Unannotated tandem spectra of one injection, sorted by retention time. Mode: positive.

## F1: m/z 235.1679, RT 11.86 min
peaks = [(217.1471, 9756), (207.1995, 2773), (193.1156, 2847), (179.1199, 5508), (165.1083, 10000), (161.0743, 1844), (151.0795, 4888), (137.1237, 1584), (97.1142, 3867), (83.1024, 2445)]

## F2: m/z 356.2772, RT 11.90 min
peaks = [(339.2189, 8555), (338.1579, 1658), (320.3435, 707), (311.3146, 359), (310.1832, 305), (234.2413, 959), (233.1824, 407), (227.1273, 10000)]

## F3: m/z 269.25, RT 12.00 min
peaks = [(251.1700, 6421), (233.2185, 10000), (225.1733, 1096), (191.1644, 1377), (177.1605, 1083), (163.1491, 1241), (137.1058, 2145), (127.0946, 3713), (123.0867, 3054), (109.0961, 3298)]

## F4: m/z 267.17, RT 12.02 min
peaks = [(249.2336, 1663), (231.2046, 685), (211.1037, 10000), (209.1906, 483), (155.0229, 2104), (99.0068, 836)]

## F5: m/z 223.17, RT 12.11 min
peaks = [(205.1337, 10000), (195.1697, 551), (177.1436, 1027), (167.1199, 1025), (163.1759, 537), (149.0948, 1285), (147.1402, 630), (139.1479, 1765), (125.1512, 587), (123.1115, 1138)]

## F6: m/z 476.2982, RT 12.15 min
peaks = [(459.2616, 7749), (458.3971, 1210), (441.3070, 463), (420.2319, 468), (403.2459, 425), (309.2109, 1405), (235.1015, 603), (191.0862, 10000), (173.1363, 366)]

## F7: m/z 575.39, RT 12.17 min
peaks = [(559.3522, 1720), (558.3300, 10000), (515.3439, 2272)]

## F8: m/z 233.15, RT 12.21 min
peaks = [(215.1663, 5854), (205.1109, 2534), (191.2389, 2421), (187.1914, 744), (177.1291, 6421), (163.1329, 10000), (149.1047, 4868), (135.0622, 8379), (123.0660, 1064), (107.0950, 1079)]

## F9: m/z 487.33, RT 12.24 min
peaks = [(427.3028, 4048), (345.2365, 649), (315.1786, 10000), (277.2151, 800), (209.1167, 859), (177.1102, 409), (165.0901, 1357), (149.0590, 507), (143.1174, 858), (133.0851, 1526)]

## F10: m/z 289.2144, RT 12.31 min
peaks = [(289.2148, 10000), (271.2045, 3430), (253.1941, 705), (243.2094, 862), (233.1527, 469), (229.1942, 663), (215.1423, 549), (167.1423, 1808), (135.0799, 699), (109.1006, 482)]

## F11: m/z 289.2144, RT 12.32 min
peaks = [(271.2282, 10000), (261.1995, 488), (253.2186, 968), (247.2366, 338), (243.2151, 1262), (233.1805, 715), (231.2218, 371), (229.2173, 710), (215.1776, 466), (167.1618, 1309)]

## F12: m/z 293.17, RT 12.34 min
peaks = [(275.2245, 10000), (257.2404, 1907), (247.2236, 728), (237.1207, 4619), (235.2221, 922), (167.0630, 1192), (149.0697, 4485), (127.1227, 5835), (123.0959, 798), (109.1209, 7690)]

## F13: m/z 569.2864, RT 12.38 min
peaks = [(560.9970, 3311), (560.2942, 10000), (551.4951, 918), (497.1697, 1172), (327.2343, 4202), (325.2279, 9131), (285.1737, 8247), (283.2084, 1096), (265.1592, 2700), (135.0729, 4143)]

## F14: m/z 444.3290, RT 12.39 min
peaks = [(427.3032, 1125), (315.1786, 10000), (277.2149, 3191), (233.1889, 1613), (227.1266, 742), (209.1162, 2445), (177.1111, 1024), (165.0903, 4932), (133.0852, 5029), (121.0641, 3396)]

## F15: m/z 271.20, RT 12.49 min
peaks = [(253.2210, 10000), (243.2177, 2419), (227.2084, 2023), (215.1232, 4871), (209.1726, 3960), (183.1467, 1520), (177.1187, 2844), (165.1183, 8647), (133.1558, 2546), (89.0875, 2734)]

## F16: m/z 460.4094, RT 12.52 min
peaks = [(443.3103, 1072), (442.3390, 476), (349.3716, 772), (348.3027, 10000), (347.3712, 940), (321.2943, 2815), (140.1009, 1227)]

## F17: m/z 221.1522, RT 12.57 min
peaks = [(203.1404, 10000), (193.1320, 1180), (179.1877, 863), (177.2083, 1158), (165.0764, 6807), (151.1105, 2161), (149.1142, 1615), (137.1288, 1116), (123.1633, 752), (99.0835, 1248)]

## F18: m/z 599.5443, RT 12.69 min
peaks = [(581.6069, 831), (488.4890, 714), (487.4990, 10000), (486.4865, 977), (461.5268, 469), (460.4504, 6079), (348.2975, 701), (140.1207, 482)]

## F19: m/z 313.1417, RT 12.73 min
peaks = [(295.2842, 2878), (285.2981, 1519), (284.2932, 1995), (257.1710, 676), (239.0583, 1660), (205.0570, 10000), (191.1486, 5166), (149.0136, 3242), (135.0660, 2917), (91.1008, 2443)]

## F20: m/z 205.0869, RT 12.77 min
peaks = [(187.2426, 1691), (177.0877, 943), (164.0502, 316), (149.0338, 10000), (135.1154, 3748), (121.0768, 1549)]

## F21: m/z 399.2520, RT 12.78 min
peaks = [(299.1604, 2108), (243.0982, 393), (199.0721, 10000), (143.0097, 1957), (124.9992, 542), (101.0954, 1349), (98.9835, 889)]

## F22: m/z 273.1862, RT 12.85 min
peaks = [(255.2166, 10000), (245.2261, 660), (231.1935, 468), (229.2468, 394), (217.1572, 3118), (215.2192, 398), (203.2034, 543), (199.1487, 518), (149.1125, 803), (147.1616, 433)]

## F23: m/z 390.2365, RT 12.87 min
peaks = [(390.2324, 2905), (362.2705, 569), (307.1372, 1656), (306.1573, 10000), (223.0814, 381)]

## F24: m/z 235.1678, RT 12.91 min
peaks = [(235.1684, 10000), (217.1581, 819), (193.1217, 341), (179.1060, 931), (175.1112, 371), (165.0905, 2119), (161.0956, 521), (151.0748, 1554), (147.0800, 412), (137.0593, 432)]

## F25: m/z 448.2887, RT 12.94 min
peaks = [(439.7373, 1511), (431.2409, 908), (430.2816, 1124), (403.3686, 465), (390.8285, 323), (390.1766, 10000), (342.2019, 342), (141.1092, 335)]

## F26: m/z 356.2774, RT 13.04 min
peaks = [(339.2541, 7876), (338.3522, 2106), (320.2850, 624), (311.3608, 402), (300.1744, 333), (234.1927, 341), (227.1065, 10000)]

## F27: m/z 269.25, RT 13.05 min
peaks = [(251.1984, 3677), (233.2139, 10000), (225.2700, 831), (191.1296, 1544), (177.1224, 1006), (163.1440, 1168), (137.1218, 2152), (127.0786, 3757), (123.1026, 3418), (109.0765, 3704)]

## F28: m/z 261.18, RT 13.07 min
peaks = [(243.1885, 10000), (233.2560, 1060), (217.2114, 732), (205.1890, 1552), (203.1942, 1366), (191.1227, 6836), (177.0960, 3020), (163.0943, 1111), (149.0547, 1157), (135.1241, 873)]

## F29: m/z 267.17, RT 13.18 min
peaks = [(249.2191, 1484), (231.2014, 410), (211.1061, 10000), (209.2074, 396), (155.0443, 2064), (99.0146, 865)]

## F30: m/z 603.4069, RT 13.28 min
peaks = [(277.2150, 9956), (259.2046, 676), (233.1889, 8003), (209.1164, 905), (177.1113, 1659), (165.0903, 3535), (149.0954, 844), (147.0798, 2239), (133.0853, 10000), (121.0642, 4180)]

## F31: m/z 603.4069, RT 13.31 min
peaks = [(559.3881, 3494), (515.3636, 3779), (491.2474, 10000), (321.1774, 5762), (309.0992, 1296), (299.2805, 1226), (277.1715, 5381), (265.1062, 1312), (177.0580, 1941), (133.0340, 1812)]

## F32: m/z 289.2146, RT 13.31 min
peaks = [(289.2147, 10000), (271.2045, 2944), (253.1939, 627), (243.2096, 558), (233.1525, 361), (229.1939, 415), (215.1420, 416), (167.1423, 1625), (149.0954, 341), (135.0798, 619)]

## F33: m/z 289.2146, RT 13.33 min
peaks = [(271.2276, 10000), (261.2499, 380), (253.2047, 1107), (243.2380, 1012), (233.1665, 635), (215.2219, 474), (205.2532, 303), (191.1597, 360), (149.1558, 334)]

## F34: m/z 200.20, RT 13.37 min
peaks = [(183.2059, 10000), (164.8321, 2634), (158.9530, 4740), (142.1351, 2466), (140.1786, 1677), (125.1491, 1592), (114.1073, 836), (100.1354, 2245), (72.0216, 920), (71.0338, 906)]

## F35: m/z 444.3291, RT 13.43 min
peaks = [(427.3026, 1062), (315.1787, 10000), (277.2151, 3240), (271.1530, 637), (233.1888, 1719), (209.1163, 2472), (177.1113, 1090), (165.0903, 5142), (133.0853, 5161), (121.0642, 3408)]

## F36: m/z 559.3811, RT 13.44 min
peaks = [(359.2050, 1171), (277.2150, 9736), (233.1889, 7798), (209.1162, 1481), (177.1114, 2069), (165.0903, 5356), (149.0955, 830), (147.0799, 2373), (133.0853, 10000), (121.0641, 5127)]

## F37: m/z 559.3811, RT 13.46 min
peaks = [(515.3830, 1713), (514.3741, 1588), (471.3266, 2954), (447.2440, 10000), (321.1984, 2483), (277.2021, 5518), (255.1427, 1025), (235.1245, 994), (177.0989, 1329), (133.0523, 1460)]

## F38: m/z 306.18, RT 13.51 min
peaks = [(306.1800, 10000), (223.1071, 627), (222.1230, 1274), (214.2441, 100), (213.2399, 1270), (212.2365, 597), (92.0568, 390), (91.0536, 671)]

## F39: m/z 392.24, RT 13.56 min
peaks = [(392.2429, 10000), (374.2412, 571), (309.1693, 241), (308.1853, 6060), (307.1830, 4905), (306.1797, 1494)]

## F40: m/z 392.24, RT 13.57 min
peaks = [(392.2402, 3235), (374.2750, 10000), (364.2492, 427), (363.2476, 429), (309.1605, 1082), (308.1800, 8506), (307.2060, 8169), (306.2034, 2207), (290.1860, 1544), (289.2068, 646)]

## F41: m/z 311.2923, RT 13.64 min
peaks = [(293.2678, 10000), (275.2765, 8486), (233.1872, 2310), (179.1638, 2148), (165.1742, 4463), (151.1406, 9116), (137.1172, 2122), (123.0852, 2949), (109.1114, 4351), (95.1246, 2097)]

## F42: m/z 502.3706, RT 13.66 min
peaks = [(493.9221, 1498), (485.3310, 10000), (484.4355, 1132), (373.1399, 1228), (361.2501, 2603)]

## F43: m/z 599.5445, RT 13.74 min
peaks = [(599.5402, 9238), (582.3499, 437), (488.4153, 875), (487.4400, 10000), (486.4479, 770), (460.4599, 5459), (348.2893, 518), (140.1558, 510)]

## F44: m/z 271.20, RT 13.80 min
peaks = [(253.1873, 10000), (243.1958, 2844), (227.1895, 2096), (215.1596, 5239), (209.1427, 4951), (177.0895, 3215), (165.0983, 9136), (147.0810, 1500), (133.1018, 3037), (89.1119, 3086)]

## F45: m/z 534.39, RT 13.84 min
peaks = [(517.3614, 5845), (405.2366, 6367), (404.2350, 3330), (279.2213, 4319), (278.2182, 5068), (277.2150, 3889), (177.1113, 2957), (165.0903, 3762), (134.0886, 4341), (133.0853, 10000)]

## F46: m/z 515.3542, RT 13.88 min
peaks = [(471.3469, 550), (427.3210, 565), (403.2318, 10000), (321.2270, 3250), (315.1769, 493), (279.1432, 523), (277.2122, 1658), (209.1207, 462), (177.1027, 712), (133.0558, 749)]

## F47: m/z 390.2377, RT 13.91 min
peaks = [(362.2346, 642), (307.1276, 1686), (306.1829, 10000), (223.0620, 438)]

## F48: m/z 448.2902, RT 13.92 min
peaks = [(439.9266, 318), (431.3677, 508), (430.4131, 495), (390.2634, 10000)]

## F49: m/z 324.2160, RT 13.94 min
peaks = [(307.2745, 3982), (306.3010, 1741), (289.3544, 368), (279.1499, 10000), (278.2991, 494)]

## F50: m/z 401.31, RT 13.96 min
peaks = [(384.2892, 10000), (383.3091, 1262), (301.1379, 2825), (300.1653, 1084), (299.1562, 504)]

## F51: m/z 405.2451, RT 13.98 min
peaks = [(387.3064, 598), (375.2788, 8633), (303.1881, 10000), (170.1022, 1702), (169.1331, 415)]

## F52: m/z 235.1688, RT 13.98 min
peaks = [(235.1683, 10000), (217.1581, 712), (179.1060, 723), (165.0904, 2144), (161.0954, 382), (151.0747, 1440), (147.0799, 467), (137.0591, 348), (135.0798, 318), (95.0848, 311)]

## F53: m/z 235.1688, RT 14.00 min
peaks = [(217.1568, 10000), (207.2622, 1375), (193.1666, 2169), (189.1651, 1116), (179.1631, 3679), (175.1357, 1088), (165.1022, 5327), (151.1068, 5010), (137.0346, 1715), (83.0810, 1184)]

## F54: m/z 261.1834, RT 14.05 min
peaks = [(261.1836, 10000), (243.1733, 546), (233.1506, 297), (205.1212, 190), (201.1266, 270), (191.1058, 662), (187.1108, 176), (177.0902, 1108), (149.0591, 535), (135.0799, 253)]

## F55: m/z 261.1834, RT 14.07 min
peaks = [(243.1967, 6978), (233.1420, 768), (205.1530, 1484), (201.1590, 640), (191.0901, 10000), (187.1638, 959), (177.0948, 2057), (163.1207, 1134), (149.1359, 1021), (139.1575, 613)]

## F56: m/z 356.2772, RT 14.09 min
peaks = [(339.2041, 7485), (338.3117, 2135), (320.3016, 732), (268.1996, 1021), (227.0882, 10000)]

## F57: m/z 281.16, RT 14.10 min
peaks = [(263.2443, 10000), (245.2250, 2551), (235.2697, 850), (225.1320, 754), (223.1635, 1492), (207.0729, 4167), (206.1247, 1532), (205.1147, 1331), (151.0658, 1214), (123.0498, 751)]

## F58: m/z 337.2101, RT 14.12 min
peaks = [(320.3215, 3914), (319.2903, 10000), (302.3052, 854), (301.3307, 2489), (281.1683, 1543), (209.1500, 591), (191.1647, 863), (177.1342, 767), (125.1067, 562), (109.1241, 594)]

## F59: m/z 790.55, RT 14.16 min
peaks = [(605.5472, 1639), (227.1994, 10000), (177.1112, 426), (133.0852, 1293)]

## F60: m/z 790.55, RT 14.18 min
peaks = [(773.6478, 10000), (773.0211, 1239), (605.5973, 9561), (359.2427, 435), (227.1776, 3193)]

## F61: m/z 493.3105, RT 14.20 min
peaks = [(484.2785, 1393), (476.3913, 5687), (475.3110, 10000), (457.4408, 1890), (435.3786, 1551), (433.3815, 2769), (430.8836, 2452), (392.0946, 2294), (380.2561, 2516), (375.1433, 1867)]

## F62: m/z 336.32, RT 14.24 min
peaks = [(319.3377, 10000), (301.3002, 3015), (280.2455, 349), (240.3038, 341), (226.1667, 337), (212.2655, 401), (196.2421, 324), (170.1954, 323)]

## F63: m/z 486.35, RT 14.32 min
peaks = [(469.4470, 2734), (468.4925, 2019), (441.3425, 7573), (427.3591, 689), (399.3084, 10000), (374.4316, 903), (360.2484, 2554), (359.2646, 928), (315.1403, 2935), (292.3062, 714)]

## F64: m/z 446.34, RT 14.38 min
peaks = [(429.3095, 3491), (317.1841, 10000), (316.1818, 6636), (315.1786, 1669), (279.2214, 1385), (166.0936, 1691), (165.0903, 1923), (134.0885, 1594), (133.0853, 2637), (121.0639, 1207)]

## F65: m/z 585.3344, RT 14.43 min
peaks = [(568.4767, 422), (567.4197, 380), (538.3044, 1054), (453.2723, 598), (371.2123, 10000), (331.1820, 370), (298.1849, 846), (216.1095, 6777), (159.0326, 397)]

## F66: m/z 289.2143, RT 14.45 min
peaks = [(289.2146, 10000), (271.2046, 2573), (243.2097, 582), (233.1527, 406), (229.1940, 448), (205.1211, 350), (167.1423, 368), (149.0593, 403), (135.0798, 525), (109.1006, 362)]

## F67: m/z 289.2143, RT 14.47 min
peaks = [(271.2526, 10000), (261.2504, 609), (253.2114, 710), (233.1801, 909), (229.2087, 975), (227.2340, 565), (219.1740, 758), (215.2672, 683), (205.2407, 620), (191.2339, 560)]

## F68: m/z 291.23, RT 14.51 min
peaks = [(273.2534, 10000), (255.2082, 1625), (245.2486, 1337), (235.2505, 314), (151.1264, 710), (147.1521, 405)]

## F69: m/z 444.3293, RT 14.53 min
peaks = [(427.3036, 998), (315.1788, 10000), (277.2152, 2864), (233.1889, 1716), (227.1268, 695), (209.1162, 2308), (177.1115, 958), (165.0904, 4907), (133.0854, 5581), (121.0642, 3477)]

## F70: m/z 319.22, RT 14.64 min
peaks = [(301.2151, 10000), (273.2719, 723), (263.1322, 3694), (207.1309, 912), (197.1281, 6040), (179.0886, 1282), (165.1012, 727), (151.1871, 877), (149.0671, 1427), (137.1219, 2012)]

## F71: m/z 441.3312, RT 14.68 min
peaks = [(432.7403, 968), (424.3626, 633), (423.3279, 1464), (396.3954, 317), (385.1649, 362), (381.2142, 476), (367.1879, 376), (334.9218, 1250), (315.1968, 10000), (291.3496, 573)]

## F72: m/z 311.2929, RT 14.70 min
peaks = [(293.2680, 10000), (275.2799, 8369), (233.2496, 2061), (191.2008, 2515), (165.1957, 4043), (151.1761, 9546), (137.1243, 2343), (123.1249, 3320), (109.1211, 4697), (95.1327, 2411)]

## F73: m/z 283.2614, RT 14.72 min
peaks = [(265.2104, 10000), (247.2321, 4670), (237.1550, 564), (227.1943, 1329), (177.1928, 689), (167.1916, 556), (165.1134, 864), (137.1678, 1338), (123.1059, 1826), (109.1122, 842)]

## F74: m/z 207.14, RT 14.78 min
peaks = [(189.1575, 10000), (179.1399, 1703), (165.2103, 3613), (163.1389, 2415), (151.1867, 6748), (149.1532, 6943), (123.1427, 5835), (109.1489, 1947), (85.1180, 1547), (57.0652, 2423)]

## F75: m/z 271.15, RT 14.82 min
peaks = [(253.1699, 4546), (243.2744, 1225), (227.0485, 1250), (215.1064, 1497), (209.0880, 4768), (183.1242, 1823), (177.0994, 4333), (165.0435, 10000), (133.0447, 3120), (89.0461, 3591)]

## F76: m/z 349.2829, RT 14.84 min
peaks = [(332.3687, 867), (331.2999, 10000), (293.1647, 1168), (291.2191, 1104), (205.1994, 834), (191.2250, 1022), (151.1312, 845), (149.1426, 1383), (123.1286, 1475), (109.1484, 1003)]

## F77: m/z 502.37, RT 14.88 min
peaks = [(485.3529, 10000), (484.3542, 1109), (373.2327, 1170), (361.2928, 3247)]

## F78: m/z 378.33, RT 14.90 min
peaks = [(361.2513, 5871), (360.3465, 10000), (346.2403, 1151), (315.2179, 1014), (304.2617, 3088), (303.2607, 744), (266.2056, 1044), (248.2048, 942), (196.2057, 804), (98.9967, 902)]

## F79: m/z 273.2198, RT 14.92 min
peaks = [(255.2314, 10000), (245.2326, 1667), (229.2642, 590), (217.1212, 2076), (199.1337, 898), (173.1447, 855), (167.1457, 3284), (159.1087, 1663), (147.0983, 4431), (127.0964, 787)]

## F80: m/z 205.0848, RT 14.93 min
peaks = [(177.1908, 1086), (163.1714, 893), (149.0879, 10000)]

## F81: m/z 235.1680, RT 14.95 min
peaks = [(235.1683, 10000), (217.1578, 779), (179.1059, 809), (175.1110, 269), (165.0903, 1993), (161.0954, 349), (151.0747, 1519), (147.0799, 376), (135.0798, 326), (95.0848, 285)]

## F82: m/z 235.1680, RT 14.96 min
peaks = [(217.1991, 10000), (207.1508, 1362), (193.1283, 1497), (189.1707, 1205), (179.1885, 3687), (165.0871, 6821), (161.1503, 1400), (151.0857, 4375), (137.0531, 1075), (113.1128, 1005)]

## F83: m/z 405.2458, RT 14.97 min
peaks = [(375.2497, 6865), (321.1907, 1356), (303.1800, 10000), (291.1930, 7188), (274.1664, 440), (251.1968, 700), (237.1331, 436), (219.1232, 490), (170.1407, 1240), (135.0659, 801)]

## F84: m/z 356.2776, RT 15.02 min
peaks = [(356.2809, 1270), (227.1267, 10000), (209.1167, 416), (165.0903, 5166), (147.0796, 352), (139.0746, 558), (133.0853, 1656), (121.0641, 3477)]

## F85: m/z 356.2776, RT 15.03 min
peaks = [(339.2191, 6880), (338.4073, 1074), (227.1374, 10000)]

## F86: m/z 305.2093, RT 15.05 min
peaks = [(305.2091, 3496), (287.1995, 809), (212.2364, 2239), (183.1373, 924), (165.1267, 2038), (149.0591, 1521), (127.0748, 835), (123.1163, 10000), (121.1006, 1589), (91.0535, 1191)]

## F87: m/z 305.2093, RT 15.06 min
peaks = [(287.2112, 6789), (269.2383, 851), (259.3255, 582), (183.1558, 5039), (165.1480, 4967), (149.1025, 983), (127.1034, 763), (123.1093, 10000), (121.1141, 1571), (109.1178, 599)]

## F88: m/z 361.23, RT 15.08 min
peaks = [(344.1806, 1028), (343.3072, 10000), (333.2912, 1300), (325.3349, 1315), (315.3542, 1353), (305.2325, 1078), (303.3415, 1208), (269.3330, 1181), (261.1638, 3487), (233.2179, 1027)]

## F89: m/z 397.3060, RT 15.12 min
peaks = [(380.2553, 372), (379.2520, 3513), (361.2383, 379), (355.2620, 1635), (351.3314, 787), (337.3365, 624), (309.2268, 331), (291.2254, 391), (275.2805, 890), (271.1669, 10000)]

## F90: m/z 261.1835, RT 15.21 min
peaks = [(243.2138, 10000), (233.2757, 815), (205.0996, 3457), (203.1803, 1693), (191.1850, 4651), (177.1303, 3484), (163.2114, 1614), (149.0842, 2090), (135.1369, 1241), (107.0697, 1942)]

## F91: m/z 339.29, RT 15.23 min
peaks = [(321.2461, 10000), (303.2659, 1181), (293.2526, 918), (285.2517, 396), (283.1535, 2053), (275.2533, 481), (217.1129, 5439), (197.1312, 316), (151.1325, 883)]

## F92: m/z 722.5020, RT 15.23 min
peaks = [(291.2305, 8081), (273.2206, 775), (247.2045, 6450), (177.1113, 2238), (165.0903, 1949), (149.0952, 970), (147.0798, 1431), (133.0852, 10000), (131.0697, 880), (121.0641, 2029)]

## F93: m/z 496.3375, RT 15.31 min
peaks = [(479.3270, 1046), (478.3562, 10000), (184.0445, 3672), (104.0821, 618)]

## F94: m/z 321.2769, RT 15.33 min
peaks = [(303.2516, 10000), (285.2549, 1370), (265.1997, 667), (261.2405, 1096), (233.1411, 1511), (209.2012, 1065), (163.1413, 883), (151.1374, 952), (149.1884, 1486), (109.1212, 718)]

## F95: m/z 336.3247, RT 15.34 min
peaks = [(336.3236, 9155), (319.2978, 10000), (301.2875, 5762), (147.1162, 1224), (135.1163, 1024), (123.1161, 1166), (121.1005, 960), (109.1005, 2139), (97.1004, 1171), (95.0848, 1830)]

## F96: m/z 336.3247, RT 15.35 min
peaks = [(319.3105, 10000), (318.2676, 1078), (301.2904, 3345), (291.2027, 715), (273.2054, 1350), (254.2761, 348), (240.2784, 410), (226.2235, 501), (212.2567, 361), (147.1176, 431)]

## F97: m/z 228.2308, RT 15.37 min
peaks = [(211.1518, 10000), (210.1930, 3049), (193.1580, 8257), (192.1818, 799), (175.1957, 4355), (166.1376, 390), (151.1906, 452), (115.1460, 330)]

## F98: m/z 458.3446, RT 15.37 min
peaks = [(315.1786, 10000), (291.2307, 4697), (247.2048, 3098), (209.1163, 4314), (177.1113, 1489), (165.0903, 8940), (147.0798, 1669), (133.0853, 8901), (121.0641, 7666), (103.0383, 2988)]

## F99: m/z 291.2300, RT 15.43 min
peaks = [(273.9398, 317), (273.2278, 10000), (255.2187, 1554), (245.2403, 1399), (195.1604, 310), (167.1540, 303), (147.1599, 787)]

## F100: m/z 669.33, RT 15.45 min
peaks = [(660.6532, 2849), (652.4586, 10000), (651.5056, 3855), (639.3729, 1434), (613.3149, 1558), (611.4597, 2229), (570.0312, 2766), (569.2734, 7236), (340.1046, 1302), (295.3413, 5298)]

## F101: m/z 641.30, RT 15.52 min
peaks = [(633.1723, 1454), (624.4885, 10000), (623.4855, 5513), (613.4131, 5205), (585.2433, 2515), (581.5534, 1209), (557.3132, 2268), (527.2722, 3101), (371.2602, 1200), (267.2216, 2915)]

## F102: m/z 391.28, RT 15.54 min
peaks = [(391.2819, 2225), (374.2806, 1376), (373.2734, 5127), (345.3190, 839), (321.2556, 630), (289.2516, 682), (279.0826, 10000), (166.9636, 1523), (148.9776, 2729), (113.1049, 657)]

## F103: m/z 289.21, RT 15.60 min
peaks = [(271.2406, 10000), (253.2435, 848), (243.2350, 2037), (233.1180, 1320), (219.1402, 869), (217.2001, 592), (215.1531, 884), (205.1953, 629), (191.1734, 570), (165.2044, 565)]

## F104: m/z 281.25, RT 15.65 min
peaks = [(264.2218, 902), (263.2342, 10000), (245.2359, 3684), (235.1493, 686), (225.2124, 890), (223.2057, 1543), (207.0934, 2020), (206.1818, 750), (205.1724, 1152), (123.0883, 1057)]

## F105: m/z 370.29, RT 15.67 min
peaks = [(353.2945, 10000), (352.3935, 8965), (335.3062, 595), (325.3317, 331), (315.2299, 389), (314.3376, 531), (227.1399, 7212)]

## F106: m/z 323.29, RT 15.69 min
peaks = [(305.2608, 10000), (287.2591, 2308), (277.3449, 724), (267.2471, 756), (265.2359, 968), (239.1461, 614), (221.2502, 518), (191.2287, 598), (123.1123, 1331), (109.0852, 561)]

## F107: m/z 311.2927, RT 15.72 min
peaks = [(293.2812, 8726), (275.2898, 9043), (191.1808, 3042), (179.1660, 2393), (165.1708, 4587), (151.1787, 10000), (137.1401, 2803), (123.1276, 3691), (109.1312, 5083), (95.1005, 2418)]

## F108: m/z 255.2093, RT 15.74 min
peaks = [(237.2116, 8296), (227.1871, 1520), (219.1595, 3025), (213.1420, 2771), (199.1245, 10000), (195.1102, 5103), (185.1195, 2271), (173.1332, 1656), (171.2160, 2035), (145.1577, 2263)]

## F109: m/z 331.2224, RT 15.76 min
peaks = [(313.2661, 1969), (312.3579, 328), (303.2724, 680), (275.2472, 422), (271.2252, 355), (261.1754, 10000), (247.2251, 358), (209.1707, 347), (191.2086, 311), (149.1896, 468)]

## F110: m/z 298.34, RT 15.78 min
peaks = [(281.2645, 4368), (280.2662, 10000), (270.2895, 3372), (263.3314, 2056), (262.2354, 616), (253.2368, 355), (252.3148, 356), (245.2925, 361), (239.2460, 427), (235.2940, 427)]

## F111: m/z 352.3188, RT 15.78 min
peaks = [(352.3200, 4324), (335.2925, 7788), (317.2825, 2277), (210.1842, 2100), (142.1583, 10000), (128.1427, 2173), (123.1162, 3892), (121.1006, 2047), (109.1005, 6318), (95.0848, 7251)]

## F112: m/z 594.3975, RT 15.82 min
peaks = [(577.4613, 10000), (576.8457, 1227), (309.2394, 1968)]

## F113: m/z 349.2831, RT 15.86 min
peaks = [(331.2587, 10000), (313.3304, 1406), (293.2646, 908), (235.2589, 1373), (195.2090, 841), (191.2262, 1323), (151.1513, 1036), (149.1221, 1059), (123.0260, 1870), (109.1399, 1005)]

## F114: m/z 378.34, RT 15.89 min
peaks = [(361.2806, 7730), (360.2828, 10000), (346.3837, 1389), (333.3495, 1415), (304.2773, 2024), (257.2197, 1752), (228.1819, 2105), (227.1992, 1582), (140.0541, 4353), (88.1052, 9496)]

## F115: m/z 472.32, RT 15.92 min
peaks = [(455.3269, 7896), (454.3774, 1091), (437.0550, 792), (428.3328, 413), (427.3383, 10000), (426.6672, 610), (409.3920, 564), (343.1689, 1187), (315.9132, 398), (315.1551, 7085)]

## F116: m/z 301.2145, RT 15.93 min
peaks = [(283.2202, 10000), (255.2712, 3523), (245.1814, 1844), (243.2889, 1737), (231.2512, 2119), (217.1370, 6572), (203.1444, 1356), (201.2529, 2455), (161.1797, 1459), (149.1595, 2653)]

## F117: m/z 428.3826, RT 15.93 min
peaks = [(314.1777, 1373), (313.1740, 555), (277.2146, 1001), (271.1526, 10000), (209.1165, 1836), (205.1063, 533), (177.1117, 661), (165.0904, 4246), (133.0851, 1725), (121.0641, 2532)]

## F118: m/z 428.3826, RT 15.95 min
peaks = [(411.3863, 10000), (410.3967, 3188), (393.2912, 961), (383.3164, 4202), (370.4568, 781), (365.4243, 1006), (341.0355, 2209), (299.1086, 9526), (271.1865, 9204), (270.2386, 767)]

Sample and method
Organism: Homo sapiens
Instrument: LTQ Orbitrap Velos
Run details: material: primary human microvascular endothelial cells; extract: MPLEx chloroform phase (lipids); time: 12 h; treatment: mock infection; method: lipidomics, positive mode, HSS T3 column, LTQ Orbitrap Velos
Data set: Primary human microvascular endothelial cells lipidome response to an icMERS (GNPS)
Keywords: omics, lipidomics, MERS-CoV
